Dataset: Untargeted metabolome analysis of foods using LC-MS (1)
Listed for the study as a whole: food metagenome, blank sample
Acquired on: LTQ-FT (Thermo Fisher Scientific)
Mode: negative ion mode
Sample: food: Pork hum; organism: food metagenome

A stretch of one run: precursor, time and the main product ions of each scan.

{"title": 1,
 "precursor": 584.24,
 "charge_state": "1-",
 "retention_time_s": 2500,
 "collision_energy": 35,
 "mz": [575.96, 566.25, 565.47, 540.42, 539.45, 376.32, 358.18, 340.40, 314.20, 297.16, 240.97, 227.13, 209.13],
 "rel": [1, 4, 2, 3, 1, 20, 100, 1, 2, 1, 1, 3, 3]}

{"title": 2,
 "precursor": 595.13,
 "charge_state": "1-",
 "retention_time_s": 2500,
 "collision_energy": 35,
 "mz": [577.20, 475.19, 398.17, 397.05, 389.20, 372.16, 371.06, 353.34, 328.24, 327.08, 271.01, 223.04, 197.01, 172.96],
 "rel": [4, 7, 17, 100, 13, 11, 77, 3, 4, 12, 13, 9, 8, 4]}

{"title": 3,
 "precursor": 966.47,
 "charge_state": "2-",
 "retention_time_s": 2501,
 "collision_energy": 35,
 "mz": [949.05, 948.43, 945.14, 944.45, 939.72, 935.76, 933.74, 926.42, 905.75, 896.83, 887.80, 881.44, 874.68, 872.60],
 "rel": [83, 100, 5, 10, 11, 21, 9, 5, 20, 33, 12, 5, 4, 11]}

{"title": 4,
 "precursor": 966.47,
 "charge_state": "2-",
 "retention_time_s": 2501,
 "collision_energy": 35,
 "mz": [1425.09, 949.12, 948.45, 944.26, 942.41, 935.56, 926.61, 905.55, 896.44, 890.53, 887.38, 881.61, 872.37, 786.47],
 "rel": [3, 6, 100, 17, 4, 11, 4, 12, 13, 4, 14, 4, 4, 3]}

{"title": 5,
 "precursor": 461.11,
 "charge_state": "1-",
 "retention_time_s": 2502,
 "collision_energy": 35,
 "mz": [415.13, 253.08],
 "rel": [47, 100]}

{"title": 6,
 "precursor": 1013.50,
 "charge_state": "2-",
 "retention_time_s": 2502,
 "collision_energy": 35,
 "mz": [1686.94, 1685.88, 1406.77, 998.46, 995.39, 991.53, 989.53, 981.65, 899.74, 891.06, 875.98, 842.63, 827.58, 655.48],
 "rel": [15, 89, 24, 100, 42, 22, 29, 15, 15, 45, 17, 66, 22, 16]}

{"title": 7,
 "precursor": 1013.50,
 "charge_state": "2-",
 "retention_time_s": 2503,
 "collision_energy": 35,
 "mz": [1686.80, 1685.75, 1655.72, 1406.69, 999.14, 998.53, 995.67, 991.49, 989.79, 891.59, 890.87, 842.64, 827.54, 655.44],
 "rel": [44, 100, 26, 32, 36, 94, 50, 31, 77, 28, 40, 97, 42, 42]}

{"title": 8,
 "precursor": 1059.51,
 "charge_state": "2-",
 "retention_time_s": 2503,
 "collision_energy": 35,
 "mz": [1419.76, 1044.65, 1042.65, 1041.45, 1037.61, 1035.83, 1028.70, 1011.29, 1002.07, 986.93, 973.83, 965.51, 958.44, 948.91],
 "rel": [8, 17, 15, 100, 41, 16, 18, 16, 22, 15, 12, 8, 7, 9]}

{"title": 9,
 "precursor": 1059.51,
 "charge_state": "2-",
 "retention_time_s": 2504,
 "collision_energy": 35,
 "mz": [1957.10, 1041.39, 1037.33, 1035.07, 1032.37, 1028.84, 1027.89, 1015.57, 1004.84, 987.02, 979.28, 964.35, 942.35, 869.58],
 "rel": [100, 83, 49, 36, 21, 28, 24, 19, 12, 19, 19, 18, 11, 13]}

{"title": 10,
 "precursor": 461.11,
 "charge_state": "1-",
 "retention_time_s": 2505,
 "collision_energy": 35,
 "mz": [415.15, 253.08],
 "rel": [43, 100]}

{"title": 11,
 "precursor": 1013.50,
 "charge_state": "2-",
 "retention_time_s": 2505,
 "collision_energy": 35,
 "mz": [1686.79, 1685.79, 1406.72, 998.68, 996.50, 995.68, 990.26, 989.52, 982.66, 890.97, 875.99, 842.64, 827.59, 655.39],
 "rel": [33, 77, 17, 100, 19, 22, 25, 35, 16, 26, 21, 65, 34, 28]}

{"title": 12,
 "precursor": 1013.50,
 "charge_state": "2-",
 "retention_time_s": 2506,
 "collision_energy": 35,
 "mz": [1685.82, 1655.84, 1406.67, 999.16, 998.54, 995.59, 991.67, 989.42, 982.81, 891.03, 876.01, 842.60, 827.60, 655.55],
 "rel": [100, 16, 19, 17, 77, 37, 15, 44, 14, 44, 13, 49, 33, 26]}

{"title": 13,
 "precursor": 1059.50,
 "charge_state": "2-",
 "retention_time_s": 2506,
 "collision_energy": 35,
 "mz": [1042.35, 1041.67, 1037.88, 1035.59, 1032.52, 1029.39, 1028.63, 1024.49, 1015.78, 1011.60, 1008.66, 993.04, 989.02, 896.20],
 "rel": [20, 100, 27, 16, 13, 12, 16, 14, 22, 14, 22, 22, 14, 13]}

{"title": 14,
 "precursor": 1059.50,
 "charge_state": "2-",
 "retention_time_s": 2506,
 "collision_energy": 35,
 "mz": [1043.99, 1041.48, 1040.70, 1038.01, 1037.04, 1015.64, 1010.44, 993.05, 984.01, 983.15, 978.09, 957.34, 921.03, 865.52],
 "rel": [51, 60, 81, 33, 100, 30, 48, 54, 29, 29, 27, 45, 43, 27]}

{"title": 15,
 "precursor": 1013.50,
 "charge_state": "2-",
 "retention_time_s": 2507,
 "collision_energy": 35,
 "mz": [1685.83, 1406.70, 998.45, 996.51, 995.68, 992.54, 990.05, 989.41, 981.64, 890.96, 875.96, 842.47, 827.53, 655.49],
 "rel": [96, 32, 100, 28, 40, 21, 21, 33, 21, 40, 42, 72, 25, 26]}

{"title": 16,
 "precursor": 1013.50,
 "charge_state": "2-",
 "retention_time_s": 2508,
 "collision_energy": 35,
 "mz": [1686.87, 1685.83, 1655.83, 1406.67, 998.75, 996.49, 995.74, 989.82, 981.57, 890.89, 876.32, 842.68, 827.72, 655.44],
 "rel": [37, 56, 11, 11, 100, 11, 28, 43, 13, 23, 16, 53, 26, 20]}

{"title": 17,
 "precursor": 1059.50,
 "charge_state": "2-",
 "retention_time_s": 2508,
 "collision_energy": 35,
 "mz": [1044.69, 1042.66, 1041.46, 1039.19, 1037.53, 1036.40, 1029.01, 1019.37, 1015.59, 993.52, 989.03, 986.70, 925.13, 852.56],
 "rel": [32, 18, 100, 24, 71, 17, 61, 19, 17, 52, 29, 18, 19, 44]}

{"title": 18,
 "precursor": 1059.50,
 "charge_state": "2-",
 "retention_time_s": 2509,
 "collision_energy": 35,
 "mz": [1597.61, 1044.77, 1041.53, 1037.26, 1035.16, 1011.10, 1010.06, 1001.26, 995.53, 992.91, 971.55, 939.11, 922.32, 904.48],
 "rel": [12, 10, 100, 51, 15, 11, 14, 34, 11, 17, 9, 14, 10, 10]}

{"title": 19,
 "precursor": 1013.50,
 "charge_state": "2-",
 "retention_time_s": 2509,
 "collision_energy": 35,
 "mz": [1947.41, 1686.74, 1685.76, 999.09, 996.69, 995.88, 993.10, 990.61, 989.94, 891.35, 876.28, 842.87, 828.19, 655.41],
 "rel": [35, 61, 21, 100, 33, 18, 13, 22, 32, 32, 18, 51, 21, 20]}

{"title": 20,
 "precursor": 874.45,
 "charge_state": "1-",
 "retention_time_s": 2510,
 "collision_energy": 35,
 "mz": [856.51, 855.79, 830.46, 812.56, 786.50, 626.37, 582.46],
 "rel": [2, 1, 100, 2, 25, 1, 1]}

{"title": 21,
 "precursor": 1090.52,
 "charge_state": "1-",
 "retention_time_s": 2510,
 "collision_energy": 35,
 "mz": [1072.46, 1060.46, 1046.46, 1042.48, 1028.55, 1024.51, 1010.48, 1002.48, 998.45, 985.40, 984.54, 980.37, 954.40, 941.56],
 "rel": [26, 3, 100, 34, 23, 6, 3, 18, 18, 3, 3, 4, 7, 3]}

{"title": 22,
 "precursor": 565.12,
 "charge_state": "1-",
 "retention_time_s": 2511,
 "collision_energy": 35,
 "mz": [547.26, 546.39, 529.25, 403.22, 389.13, 371.07, 367.09, 343.17, 327.20, 323.07, 241.14, 197.21, 193.12, 172.84],
 "rel": [4, 7, 5, 9, 10, 85, 100, 6, 19, 5, 6, 5, 6, 11]}

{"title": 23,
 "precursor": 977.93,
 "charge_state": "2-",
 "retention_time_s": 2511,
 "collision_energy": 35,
 "mz": [1128.50, 1110.46, 962.97, 960.14, 959.30, 954.12, 946.34, 911.33, 902.28, 896.53, 859.18, 827.32, 795.00, 712.34],
 "rel": [16, 56, 22, 100, 18, 83, 21, 18, 18, 15, 14, 92, 21, 24]}

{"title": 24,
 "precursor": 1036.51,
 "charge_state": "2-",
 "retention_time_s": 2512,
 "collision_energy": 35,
 "mz": [1978.01, 1947.99, 1022.28, 1021.51, 1019.60, 1018.73, 1015.42, 1005.47, 992.73, 987.85, 959.02, 838.53, 810.55, 781.14],
 "rel": [18, 33, 61, 20, 24, 100, 21, 35, 28, 39, 23, 29, 74, 35]}

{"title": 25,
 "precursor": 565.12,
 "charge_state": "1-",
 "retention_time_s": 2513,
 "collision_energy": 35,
 "mz": [555.50, 546.24, 529.28, 403.21, 389.10, 371.14, 367.11, 327.21, 323.17, 265.12, 241.12, 197.06, 193.05, 173.01],
 "rel": [3, 7, 5, 7, 8, 74, 100, 13, 4, 5, 3, 8, 6, 9]}

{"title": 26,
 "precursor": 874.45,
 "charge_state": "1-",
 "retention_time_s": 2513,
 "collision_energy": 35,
 "mz": [856.56, 855.80, 830.43, 812.47, 786.56, 626.37],
 "rel": [3, 1, 100, 2, 24, 2]}

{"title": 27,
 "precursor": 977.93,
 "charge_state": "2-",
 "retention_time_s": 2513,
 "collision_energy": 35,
 "mz": [1128.48, 1111.53, 1110.51, 968.94, 963.22, 960.73, 959.95, 955.13, 954.22, 946.47, 911.50, 828.42, 827.44, 712.42],
 "rel": [19, 21, 48, 31, 28, 59, 58, 20, 100, 23, 21, 29, 75, 22]}

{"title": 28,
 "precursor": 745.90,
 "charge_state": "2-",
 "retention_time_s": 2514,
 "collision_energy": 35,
 "mz": [1079.53, 850.45, 849.45, 737.64, 729.16, 728.34, 725.29, 668.20, 660.92, 625.46, 624.45, 540.17, 539.44, 496.43],
 "rel": [22, 42, 90, 24, 28, 57, 44, 28, 21, 30, 91, 32, 100, 24]}

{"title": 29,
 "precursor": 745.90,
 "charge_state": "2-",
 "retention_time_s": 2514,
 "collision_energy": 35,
 "mz": [1079.63, 850.49, 849.49, 729.00, 728.38, 725.23, 667.96, 661.09, 642.58, 624.45, 539.53, 530.85, 496.38, 339.28],
 "rel": [18, 29, 83, 16, 43, 51, 19, 22, 20, 88, 100, 17, 15, 18]}

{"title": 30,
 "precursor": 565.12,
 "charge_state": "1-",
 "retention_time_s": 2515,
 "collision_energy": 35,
 "mz": [556.30, 547.24, 546.28, 529.31, 403.31, 389.14, 371.10, 367.17, 327.08, 323.15, 265.09, 196.99, 193.01, 172.99],
 "rel": [3, 4, 8, 4, 4, 7, 78, 100, 11, 3, 4, 8, 7, 11]}

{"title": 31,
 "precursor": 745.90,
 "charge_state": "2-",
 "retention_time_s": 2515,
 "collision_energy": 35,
 "mz": [1079.55, 850.58, 849.54, 728.27, 725.62, 724.93, 668.22, 661.19, 625.41, 624.46, 539.59, 530.80, 496.48, 339.28],
 "rel": [18, 23, 79, 34, 24, 23, 27, 28, 19, 92, 100, 15, 16, 20]}

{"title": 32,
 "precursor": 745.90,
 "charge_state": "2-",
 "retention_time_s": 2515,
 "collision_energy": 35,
 "mz": [850.47, 849.50, 737.46, 729.14, 728.36, 725.20, 668.13, 660.96, 642.46, 625.41, 624.45, 539.57, 496.38, 339.38],
 "rel": [24, 67, 20, 17, 26, 25, 32, 21, 14, 23, 66, 100, 13, 14]}

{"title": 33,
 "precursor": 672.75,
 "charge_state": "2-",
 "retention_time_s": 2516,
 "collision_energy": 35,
 "mz": [945.48, 663.72, 655.35, 654.72, 650.96, 645.68, 642.59, 641.96, 632.97, 615.38, 606.53, 585.59, 563.28, 557.82],
 "rel": [6, 20, 63, 100, 15, 8, 8, 28, 32, 8, 23, 11, 6, 13]}

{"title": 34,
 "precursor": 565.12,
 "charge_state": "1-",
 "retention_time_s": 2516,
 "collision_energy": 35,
 "mz": [548.04, 547.06, 389.07, 372.11, 371.05, 368.14, 367.08, 327.17, 323.15, 265.13, 261.18, 197.05, 193.03, 172.97],
 "rel": [3, 6, 9, 8, 85, 11, 100, 12, 5, 4, 3, 7, 6, 9]}

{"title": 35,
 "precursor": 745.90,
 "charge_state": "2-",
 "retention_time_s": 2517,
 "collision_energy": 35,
 "mz": [1079.63, 850.57, 849.45, 729.10, 728.44, 725.17, 668.13, 661.12, 642.46, 625.43, 624.42, 539.99, 539.38, 496.42],
 "rel": [15, 29, 85, 23, 31, 53, 39, 22, 18, 28, 100, 45, 83, 18]}

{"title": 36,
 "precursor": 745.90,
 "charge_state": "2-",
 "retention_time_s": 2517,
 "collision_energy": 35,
 "mz": [1079.64, 850.61, 849.49, 737.30, 728.60, 725.19, 668.15, 660.91, 642.46, 625.54, 624.46, 539.60, 530.99, 339.25],
 "rel": [12, 23, 77, 26, 27, 28, 25, 17, 13, 21, 63, 100, 15, 16]}

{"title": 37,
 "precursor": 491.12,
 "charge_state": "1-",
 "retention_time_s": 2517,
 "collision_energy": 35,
 "mz": [473.27, 461.31, 447.15, 445.07, 357.11, 327.07, 283.07],
 "rel": [2, 9, 16, 26, 1, 1, 100]}

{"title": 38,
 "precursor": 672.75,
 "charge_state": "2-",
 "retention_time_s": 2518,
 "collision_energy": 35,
 "mz": [663.83, 654.88, 650.79, 646.80, 642.48, 641.78, 632.90, 623.65, 615.25, 606.32, 602.03, 593.50, 584.30, 557.91],
 "rel": [12, 100, 9, 5, 6, 22, 19, 4, 4, 9, 3, 3, 3, 10]}

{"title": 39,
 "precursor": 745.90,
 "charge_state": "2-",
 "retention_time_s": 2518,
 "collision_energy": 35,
 "mz": [850.47, 849.46, 737.57, 728.68, 725.31, 668.24, 661.06, 642.42, 625.49, 624.40, 540.53, 539.67, 531.00, 496.42],
 "rel": [41, 63, 42, 37, 39, 27, 21, 14, 29, 74, 18, 100, 13, 13]}

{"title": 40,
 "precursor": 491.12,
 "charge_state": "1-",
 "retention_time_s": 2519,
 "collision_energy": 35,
 "mz": [461.40, 447.23, 445.11, 283.07],
 "rel": [4, 5, 23, 100]}

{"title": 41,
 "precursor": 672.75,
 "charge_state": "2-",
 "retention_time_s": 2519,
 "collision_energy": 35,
 "mz": [663.74, 654.87, 651.43, 650.79, 645.90, 641.92, 632.86, 623.81, 615.43, 606.36, 594.36, 593.22, 584.31, 557.81],
 "rel": [12, 100, 4, 11, 5, 26, 22, 4, 6, 11, 3, 3, 3, 8]}

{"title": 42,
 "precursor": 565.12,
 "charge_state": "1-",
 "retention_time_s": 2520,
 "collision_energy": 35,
 "mz": [556.36, 547.25, 389.08, 385.24, 372.19, 371.07, 368.15, 367.14, 327.16, 323.20, 265.10, 197.03, 193.03, 173.00],
 "rel": [4, 6, 7, 2, 5, 82, 5, 100, 9, 4, 5, 7, 6, 10]}

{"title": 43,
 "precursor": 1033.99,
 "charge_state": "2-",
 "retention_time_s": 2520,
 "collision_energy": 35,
 "mz": [1019.01, 1016.74, 1016.00, 1013.28, 1012.27, 1010.50, 1004.38, 1003.31, 997.09, 990.24, 983.75, 974.76, 933.39, 728.51],
 "rel": [7, 9, 8, 9, 100, 10, 8, 41, 6, 23, 13, 13, 11, 8]}

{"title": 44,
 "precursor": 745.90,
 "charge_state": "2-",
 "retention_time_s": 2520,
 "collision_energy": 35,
 "mz": [1080.56, 850.47, 849.51, 737.36, 729.11, 728.33, 725.55, 668.22, 661.26, 625.48, 624.42, 540.05, 539.39, 339.34],
 "rel": [20, 55, 90, 41, 34, 22, 43, 28, 31, 44, 100, 100, 54, 25]}

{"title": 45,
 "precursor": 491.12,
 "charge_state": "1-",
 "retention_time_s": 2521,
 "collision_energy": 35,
 "mz": [461.30, 447.24, 445.10, 283.10],
 "rel": [3, 4, 24, 100]}

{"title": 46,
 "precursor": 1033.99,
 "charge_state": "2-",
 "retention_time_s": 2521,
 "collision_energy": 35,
 "mz": [1019.61, 1018.95, 1016.31, 1012.59, 1011.98, 1003.40, 997.27, 990.60, 989.96, 983.77, 981.35, 975.13, 933.21, 728.34],
 "rel": [11, 13, 19, 92, 100, 84, 15, 12, 23, 19, 14, 11, 18, 10]}

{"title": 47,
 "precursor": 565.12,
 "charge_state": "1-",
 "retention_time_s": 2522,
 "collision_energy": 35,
 "mz": [556.56, 547.17, 389.10, 372.08, 371.06, 368.08, 367.09, 327.18, 323.24, 265.06, 261.10, 197.13, 193.16, 172.94],
 "rel": [4, 7, 9, 10, 94, 10, 100, 11, 3, 4, 3, 7, 5, 9]}

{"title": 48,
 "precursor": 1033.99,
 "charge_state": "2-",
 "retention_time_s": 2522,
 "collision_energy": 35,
 "mz": [1019.00, 1016.29, 1015.50, 1013.25, 1012.10, 1010.30, 1003.17, 996.98, 990.74, 989.98, 983.52, 981.11, 932.99, 728.40],
 "rel": [16, 10, 7, 7, 100, 8, 40, 7, 7, 16, 10, 7, 9, 6]}

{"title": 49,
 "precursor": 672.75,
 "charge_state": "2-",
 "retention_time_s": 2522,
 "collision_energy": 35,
 "mz": [663.87, 655.07, 651.00, 647.03, 645.98, 642.00, 633.64, 632.80, 623.97, 615.66, 606.58, 584.94, 558.10, 536.04],
 "rel": [31, 100, 16, 4, 4, 24, 6, 13, 7, 6, 9, 4, 6, 4]}

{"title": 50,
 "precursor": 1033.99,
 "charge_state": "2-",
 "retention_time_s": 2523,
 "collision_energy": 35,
 "mz": [1019.20, 1016.33, 1013.36, 1012.26, 1010.23, 1004.25, 1003.36, 997.25, 991.29, 990.29, 983.75, 974.87, 933.20, 728.40],
 "rel": [15, 11, 10, 100, 6, 8, 38, 9, 7, 21, 11, 7, 11, 5]}

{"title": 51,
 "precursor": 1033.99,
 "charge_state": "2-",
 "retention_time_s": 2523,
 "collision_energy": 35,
 "mz": [1019.18, 1016.62, 1015.84, 1012.13, 1003.60, 1002.96, 997.21, 990.11, 988.05, 983.58, 981.32, 974.57, 933.06, 728.43],
 "rel": [14, 8, 7, 100, 19, 19, 7, 17, 5, 7, 6, 7, 8, 7]}

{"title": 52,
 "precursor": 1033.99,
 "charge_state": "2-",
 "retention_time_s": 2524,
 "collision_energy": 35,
 "mz": [1020.04, 1019.30, 1017.21, 1013.76, 1012.66, 1012.00, 1004.11, 1003.39, 997.34, 990.92, 990.17, 984.24, 975.29, 933.33],
 "rel": [8, 15, 13, 9, 100, 26, 24, 28, 8, 22, 9, 11, 11, 10]}

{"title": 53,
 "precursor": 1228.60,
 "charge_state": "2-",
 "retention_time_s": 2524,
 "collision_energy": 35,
 "mz": [1213.59, 1212.58, 1211.39, 1210.33, 1206.53, 1205.36, 1204.73, 1201.52, 1195.89, 1192.30, 1184.75, 1114.75, 1107.20, 626.21],
 "rel": [22, 19, 53, 100, 38, 12, 16, 13, 28, 15, 13, 19, 10, 17]}

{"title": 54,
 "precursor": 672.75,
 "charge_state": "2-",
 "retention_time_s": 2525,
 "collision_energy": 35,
 "mz": [663.92, 655.40, 654.76, 650.97, 647.03, 645.94, 642.00, 632.99, 615.25, 606.60, 584.56, 576.61, 557.93, 535.97],
 "rel": [46, 62, 100, 20, 10, 7, 45, 32, 8, 13, 7, 8, 11, 8]}

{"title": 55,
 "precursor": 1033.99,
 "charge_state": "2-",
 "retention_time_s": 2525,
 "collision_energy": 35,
 "mz": [1019.23, 1016.72, 1015.99, 1012.13, 1010.25, 1003.20, 997.22, 990.04, 988.31, 983.62, 981.23, 974.69, 933.12, 728.44],
 "rel": [17, 7, 7, 100, 7, 34, 9, 22, 6, 12, 8, 12, 7, 7]}

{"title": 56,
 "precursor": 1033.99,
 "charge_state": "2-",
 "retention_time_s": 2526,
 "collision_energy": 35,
 "mz": [1019.36, 1017.20, 1016.42, 1013.23, 1012.44, 1004.19, 1003.41, 997.37, 990.71, 989.82, 983.86, 981.48, 974.88, 933.37],
 "rel": [13, 8, 9, 27, 100, 17, 35, 8, 21, 8, 11, 6, 9, 9]}

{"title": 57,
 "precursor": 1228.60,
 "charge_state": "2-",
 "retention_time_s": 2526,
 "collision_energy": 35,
 "mz": [1972.30, 1214.23, 1213.42, 1212.29, 1211.16, 1210.50, 1208.42, 1206.75, 1205.99, 1201.89, 1198.31, 1180.05, 1118.15, 1065.16],
 "rel": [36, 47, 29, 39, 100, 74, 62, 50, 44, 49, 33, 34, 27, 28]}

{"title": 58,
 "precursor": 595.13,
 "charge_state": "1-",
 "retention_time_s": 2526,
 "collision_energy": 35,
 "mz": [576.97, 551.30, 415.01, 397.12, 389.15, 371.13, 353.16, 327.17, 297.28, 291.26, 265.13, 223.15, 197.11, 173.05],
 "rel": [15, 4, 4, 100, 11, 62, 8, 13, 10, 5, 6, 10, 5, 11]}

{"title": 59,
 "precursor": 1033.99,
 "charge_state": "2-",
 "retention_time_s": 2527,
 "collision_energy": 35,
 "mz": [1020.10, 1019.49, 1016.81, 1013.59, 1012.80, 1010.90, 1004.67, 1003.88, 991.65, 990.79, 984.67, 984.01, 975.30, 933.77],
 "rel": [8, 6, 10, 20, 100, 6, 13, 33, 8, 18, 7, 7, 7, 10]}

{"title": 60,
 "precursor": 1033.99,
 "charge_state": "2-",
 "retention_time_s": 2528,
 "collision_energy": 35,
 "mz": [1019.23, 1017.23, 1016.38, 1013.16, 1012.34, 1004.23, 1003.34, 997.33, 991.20, 990.31, 983.76, 974.77, 933.69, 728.39],
 "rel": [19, 7, 12, 29, 100, 19, 34, 8, 8, 22, 14, 11, 6, 6]}

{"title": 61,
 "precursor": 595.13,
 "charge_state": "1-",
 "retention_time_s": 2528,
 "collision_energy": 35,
 "mz": [585.48, 563.25, 495.33, 397.12, 389.17, 371.14, 327.03, 312.32, 297.32, 264.96, 223.03, 221.13, 196.96, 172.87],
 "rel": [8, 10, 9, 100, 16, 81, 21, 7, 18, 19, 6, 6, 15, 8]}

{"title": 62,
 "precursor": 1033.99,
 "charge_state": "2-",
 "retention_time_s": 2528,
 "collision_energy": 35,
 "mz": [1020.22, 1019.38, 1017.19, 1013.22, 1012.48, 1004.73, 1003.88, 998.27, 991.79, 990.82, 984.70, 975.32, 934.31, 933.53],
 "rel": [14, 11, 20, 100, 49, 20, 43, 8, 8, 22, 14, 11, 9, 9]}

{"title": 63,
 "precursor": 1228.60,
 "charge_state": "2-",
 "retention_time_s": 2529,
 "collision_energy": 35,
 "mz": [1523.59, 1214.37, 1211.61, 1210.63, 1207.97, 1206.93, 1204.72, 1201.46, 1197.85, 1196.09, 1184.44, 1154.55, 1094.50, 1056.40],
 "rel": [19, 30, 18, 100, 17, 38, 18, 37, 24, 16, 15, 15, 14, 14]}

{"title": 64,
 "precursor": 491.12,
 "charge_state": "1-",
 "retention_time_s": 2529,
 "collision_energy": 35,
 "mz": [474.24, 473.25, 462.41, 461.29, 448.26, 447.19, 446.32, 445.66, 444.80, 284.09, 283.09, 280.07, 267.33, 241.23],
 "rel": [2, 7, 22, 49, 8, 2, 28, 8, 2, 100, 55, 1, 3, 1]}

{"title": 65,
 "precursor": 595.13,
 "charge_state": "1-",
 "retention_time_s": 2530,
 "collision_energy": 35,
 "mz": [577.48, 576.69, 572.44, 415.12, 397.11, 389.13, 371.16, 353.23, 327.08, 297.28, 265.18, 223.09, 191.14, 172.92],
 "rel": [6, 5, 7, 5, 100, 12, 75, 5, 14, 13, 7, 16, 4, 5]}

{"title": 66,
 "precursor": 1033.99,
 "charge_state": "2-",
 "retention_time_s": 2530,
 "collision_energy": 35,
 "mz": [1020.05, 1019.44, 1017.12, 1013.68, 1012.89, 1011.23, 1004.72, 1003.91, 997.94, 991.83, 990.91, 984.43, 975.35, 934.22],
 "rel": [9, 6, 15, 33, 100, 6, 22, 42, 9, 11, 23, 14, 14, 6]}

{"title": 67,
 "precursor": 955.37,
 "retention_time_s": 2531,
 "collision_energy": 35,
 "mz": [940.61, 939.95, 937.33, 931.17, 925.03, 919.38, 907.49, 808.41, 765.94, 717.47, 710.40, 692.38, 680.45, 456.25],
 "rel": [2, 2, 100, 3, 1, 2, 2, 45, 1, 5, 7, 1, 8, 1]}

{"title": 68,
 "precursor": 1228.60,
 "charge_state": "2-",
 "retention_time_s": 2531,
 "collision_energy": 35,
 "mz": [1212.92, 1211.68, 1210.75, 1209.80, 1207.05, 1205.30, 1198.47, 1195.79, 1188.19, 1186.00, 1183.74, 1170.02, 1164.61, 1113.86],
 "rel": [28, 13, 100, 72, 13, 11, 23, 13, 31, 12, 15, 13, 12, 12]}

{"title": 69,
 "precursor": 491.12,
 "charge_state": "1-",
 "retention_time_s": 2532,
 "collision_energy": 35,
 "mz": [474.21, 473.27, 462.38, 461.34, 448.29, 447.28, 446.28, 445.67, 430.41, 292.23, 284.13, 283.13, 267.13, 241.22],
 "rel": [2, 11, 32, 79, 11, 4, 22, 12, 2, 2, 100, 57, 3, 3]}

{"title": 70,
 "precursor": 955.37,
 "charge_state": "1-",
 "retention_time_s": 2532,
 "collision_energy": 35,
 "mz": [938.03, 937.37, 932.63, 925.47, 919.38, 907.56, 826.53, 808.37, 765.77, 753.11, 717.55, 710.47, 680.52, 456.33],
 "rel": [1, 100, 1, 2, 3, 1, 1, 55, 1, 3, 3, 5, 6, 1]}

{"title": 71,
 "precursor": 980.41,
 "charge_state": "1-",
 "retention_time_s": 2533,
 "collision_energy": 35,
 "mz": [962.37, 958.20, 949.56, 948.91, 944.47, 936.21, 928.45, 918.40, 900.48, 775.25, 713.39, 695.37, 677.24, 633.31],
 "rel": [100, 14, 2, 2, 3, 8, 2, 24, 5, 5, 2, 3, 10, 4]}

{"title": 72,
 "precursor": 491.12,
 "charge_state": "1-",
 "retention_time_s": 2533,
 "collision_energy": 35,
 "mz": [474.20, 473.30, 462.38, 461.27, 448.21, 447.14, 446.01, 430.35, 429.43, 284.07, 283.11, 280.21, 267.14, 241.19],
 "rel": [5, 10, 34, 100, 11, 4, 23, 1, 2, 69, 41, 2, 4, 2]}

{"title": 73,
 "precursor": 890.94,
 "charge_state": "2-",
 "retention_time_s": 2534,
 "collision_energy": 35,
 "mz": [1532.68, 1436.90, 1435.76, 1418.86, 872.86, 866.69, 847.31, 765.82, 756.93, 718.06, 717.43, 708.85, 693.55, 668.94],
 "rel": [4, 4, 17, 4, 18, 6, 3, 43, 10, 13, 100, 18, 5, 5]}

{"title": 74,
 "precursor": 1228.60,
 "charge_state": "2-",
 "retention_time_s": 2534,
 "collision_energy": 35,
 "mz": [1214.50, 1212.08, 1211.48, 1210.55, 1207.48, 1202.60, 1197.99, 1189.38, 1185.61, 1118.52, 1102.54, 1097.80, 1073.50, 984.55],
 "rel": [19, 22, 100, 36, 58, 37, 34, 23, 28, 20, 27, 20, 26, 20]}

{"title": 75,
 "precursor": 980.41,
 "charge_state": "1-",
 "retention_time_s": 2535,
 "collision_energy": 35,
 "mz": [962.38, 958.58, 957.97, 949.61, 948.92, 944.38, 936.26, 918.39, 900.29, 874.50, 775.35, 713.32, 677.39, 633.30],
 "rel": [100, 6, 9, 2, 6, 4, 9, 24, 5, 2, 5, 2, 10, 5]}

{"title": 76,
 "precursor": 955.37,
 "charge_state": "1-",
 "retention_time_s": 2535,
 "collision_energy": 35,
 "mz": [939.99, 937.33, 925.48, 924.40, 923.47, 919.53, 914.32, 910.74, 808.32, 801.38, 753.23, 710.40, 692.44, 680.37],
 "rel": [2, 100, 7, 2, 2, 2, 1, 2, 44, 2, 4, 5, 2, 6]}

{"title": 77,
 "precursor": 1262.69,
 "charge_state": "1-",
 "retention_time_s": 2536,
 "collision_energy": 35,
 "mz": [1245.71, 1244.74, 1244.11, 1240.80, 1239.92, 1220.64, 1147.61, 1133.64, 1130.63, 1129.57, 1105.54, 1103.71, 976.61, 804.53],
 "rel": [13, 33, 8, 3, 3, 20, 100, 12, 7, 13, 10, 9, 9, 9]}

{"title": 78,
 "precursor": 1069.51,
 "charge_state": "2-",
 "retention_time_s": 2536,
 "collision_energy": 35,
 "mz": [1054.87, 1052.33, 1051.51, 1048.77, 1047.76, 1039.53, 1038.81, 1032.86, 1030.05, 1025.77, 1016.13, 995.99, 968.44, 728.30],
 "rel": [14, 10, 7, 6, 100, 9, 29, 8, 5, 24, 9, 5, 4, 5]}

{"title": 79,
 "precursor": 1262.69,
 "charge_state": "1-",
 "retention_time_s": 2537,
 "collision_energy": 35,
 "mz": [1246.80, 1245.70, 1244.64, 1221.77, 1220.68, 1148.60, 1147.62, 1134.74, 1133.66, 1131.59, 1130.62, 1129.59, 976.57, 804.46],
 "rel": [8, 37, 31, 10, 16, 57, 100, 7, 10, 6, 18, 12, 8, 12]}

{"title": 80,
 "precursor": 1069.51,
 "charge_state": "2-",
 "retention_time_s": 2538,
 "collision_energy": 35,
 "mz": [1055.25, 1054.57, 1051.81, 1048.16, 1047.49, 1046.16, 1039.62, 1038.76, 1032.75, 1029.76, 1025.79, 1016.82, 968.77, 728.35],
 "rel": [9, 13, 23, 100, 85, 7, 14, 64, 13, 6, 31, 14, 12, 11]}

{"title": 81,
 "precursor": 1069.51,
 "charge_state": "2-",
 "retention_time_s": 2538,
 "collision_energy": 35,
 "mz": [1054.56, 1051.67, 1048.81, 1047.66, 1045.48, 1038.65, 1032.52, 1025.64, 1023.70, 1016.35, 1002.97, 993.95, 968.72, 728.39],
 "rel": [11, 18, 5, 100, 5, 42, 7, 20, 5, 8, 5, 4, 6, 5]}

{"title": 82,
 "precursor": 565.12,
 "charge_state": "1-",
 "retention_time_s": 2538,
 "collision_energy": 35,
 "mz": [547.99, 546.81, 529.40, 526.45, 389.02, 371.15, 367.18, 341.23, 327.19, 323.16, 309.22, 265.27, 261.17, 197.04],
 "rel": [13, 18, 4, 6, 19, 22, 100, 3, 15, 14, 7, 5, 7, 7]}

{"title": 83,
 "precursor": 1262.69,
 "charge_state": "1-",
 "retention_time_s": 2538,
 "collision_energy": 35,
 "mz": [1245.77, 1244.68, 1244.06, 1220.78, 1147.66, 1133.74, 1130.72, 1129.65, 1105.72, 1103.63, 976.47, 960.66, 824.56, 804.55],
 "rel": [15, 30, 4, 17, 100, 12, 8, 16, 9, 7, 8, 3, 3, 8]}

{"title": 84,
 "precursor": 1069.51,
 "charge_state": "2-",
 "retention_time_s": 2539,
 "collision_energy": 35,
 "mz": [1055.02, 1052.14, 1048.68, 1047.95, 1046.29, 1039.68, 1038.89, 1032.88, 1026.67, 1025.91, 1016.58, 968.92, 946.74, 728.43],
 "rel": [13, 8, 29, 100, 5, 22, 26, 5, 9, 15, 8, 5, 5, 5]}

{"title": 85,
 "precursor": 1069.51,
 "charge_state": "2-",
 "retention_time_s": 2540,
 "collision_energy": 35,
 "mz": [1054.73, 1051.84, 1048.71, 1047.73, 1045.86, 1039.76, 1038.73, 1032.68, 1026.85, 1025.75, 1017.20, 1016.30, 968.53, 728.39],
 "rel": [11, 14, 7, 100, 5, 4, 38, 6, 4, 22, 4, 6, 4, 5]}

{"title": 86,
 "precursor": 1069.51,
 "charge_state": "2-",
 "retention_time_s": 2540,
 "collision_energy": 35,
 "mz": [1392.60, 1054.49, 1051.64, 1047.70, 1045.68, 1038.71, 1032.63, 1026.38, 1025.53, 1016.30, 1003.04, 968.58, 946.66, 728.32],
 "rel": [4, 10, 12, 100, 4, 38, 7, 6, 21, 8, 4, 8, 5, 5]}

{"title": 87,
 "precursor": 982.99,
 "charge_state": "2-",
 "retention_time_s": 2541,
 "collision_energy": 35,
 "mz": [1423.58, 1379.82, 966.14, 965.43, 964.41, 961.24, 960.51, 956.56, 952.11, 943.40, 934.58, 925.46, 903.61, 689.37],
 "rel": [7, 4, 14, 93, 18, 58, 6, 10, 100, 40, 4, 9, 9, 4]}

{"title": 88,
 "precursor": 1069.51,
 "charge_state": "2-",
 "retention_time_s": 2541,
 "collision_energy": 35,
 "mz": [1054.95, 1052.19, 1048.63, 1047.91, 1046.37, 1039.64, 1038.87, 1033.09, 1026.63, 1025.84, 1017.79, 1016.43, 968.83, 947.33],
 "rel": [14, 14, 45, 100, 6, 27, 32, 9, 16, 24, 5, 7, 8, 6]}

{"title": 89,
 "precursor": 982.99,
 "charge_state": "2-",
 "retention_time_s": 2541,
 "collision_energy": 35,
 "mz": [1965.83, 1424.68, 1423.63, 966.11, 965.44, 961.28, 956.68, 952.36, 944.10, 943.43, 925.80, 903.80, 869.29, 689.68],
 "rel": [6, 4, 4, 39, 82, 66, 8, 100, 13, 26, 12, 10, 4, 5]}

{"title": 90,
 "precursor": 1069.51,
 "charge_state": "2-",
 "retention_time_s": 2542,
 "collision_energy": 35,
 "mz": [1392.77, 1227.59, 1054.47, 1051.83, 1048.18, 1047.53, 1045.74, 1038.67, 1033.13, 1032.48, 1025.59, 1016.26, 968.58, 728.51],
 "rel": [5, 6, 12, 13, 28, 100, 8, 43, 6, 10, 25, 9, 11, 8]}

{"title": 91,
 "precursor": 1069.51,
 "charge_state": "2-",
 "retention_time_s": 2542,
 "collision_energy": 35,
 "mz": [1055.25, 1052.69, 1048.65, 1047.90, 1045.76, 1039.68, 1038.81, 1032.89, 1030.06, 1026.26, 1025.59, 1017.42, 1016.39, 968.75],
 "rel": [11, 8, 28, 100, 6, 15, 28, 7, 6, 17, 5, 6, 6, 6]}
